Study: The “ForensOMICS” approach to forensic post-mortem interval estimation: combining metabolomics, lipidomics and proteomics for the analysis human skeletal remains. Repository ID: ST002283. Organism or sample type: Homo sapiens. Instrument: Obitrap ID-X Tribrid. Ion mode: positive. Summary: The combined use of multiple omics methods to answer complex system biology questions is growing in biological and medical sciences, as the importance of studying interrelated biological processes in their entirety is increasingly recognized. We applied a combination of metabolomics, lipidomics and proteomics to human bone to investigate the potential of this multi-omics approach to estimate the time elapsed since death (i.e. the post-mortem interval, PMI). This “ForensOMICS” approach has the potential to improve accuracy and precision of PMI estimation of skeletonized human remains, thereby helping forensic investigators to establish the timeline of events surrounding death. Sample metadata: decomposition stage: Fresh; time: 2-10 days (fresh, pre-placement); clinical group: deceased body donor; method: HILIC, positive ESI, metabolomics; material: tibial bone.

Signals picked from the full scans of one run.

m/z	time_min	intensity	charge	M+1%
100.5226	1.84	2.2e5	-	-
100.5207	1.84	1.8e5	-	-
754.5210	1.84	1.8e5	-	-
275.2569	1.84	1.7e5	-	-
447.3471	1.84	1.7e5	-	-
110.3064	1.84	1.6e5	-	-
355.2138	1.84	1.4e5	-	-
722.5036	1.84	1.4e5	-	-
310.2212	1.84	1.2e5	-	-
115.1961	1.84	1.2e5	-	-
100.6327	1.84	1.1e5	-	-
800.0563	1.84	1.1e5	-	-
105.5241	1.84	9.9e4	-	-
329.2309	1.85	1.7e5	-	-
235.1894	1.85	1.7e5	-	-
684.4301	1.86	3.3e5	1	44
497.3769	1.86	3.2e5	1	36
573.8586	1.86	1.9e5	-	-
733.5485	1.86	1.5e5	-	-
346.2201	1.86	9.5e4	-	-
892.5379	1.86	3.7e5	-	-
416.2670	1.86	2.9e5	-	-
628.9523	1.86	2.6e5	-	-
551.3432	1.86	1.7e5	-	-
269.2100	1.87	1.1e5	-	-
474.3086	1.87	1.0e5	-	-
642.3834	1.88	3.7e5	-	-
497.3748	1.88	3.6e5	2	74
650.9664	1.88	2.3e5	-	-
573.3565	1.88	1.8e5	-	-
732.5443	1.89	4.4e5	-	-
460.2926	1.89	4.3e5	-	-
776.5701	1.89	4.0e5	-	-
297.2412	1.89	3.7e5	-	-
687.4396	1.89	3.7e5	-	-
612.3719	1.89	3.5e5	-	-
848.6280	1.89	2.8e5	-	-
507.3940	1.89	2.7e5	-	-
893.5409	1.89	2.7e5	-	-
595.8703	1.89	2.3e5	-	-
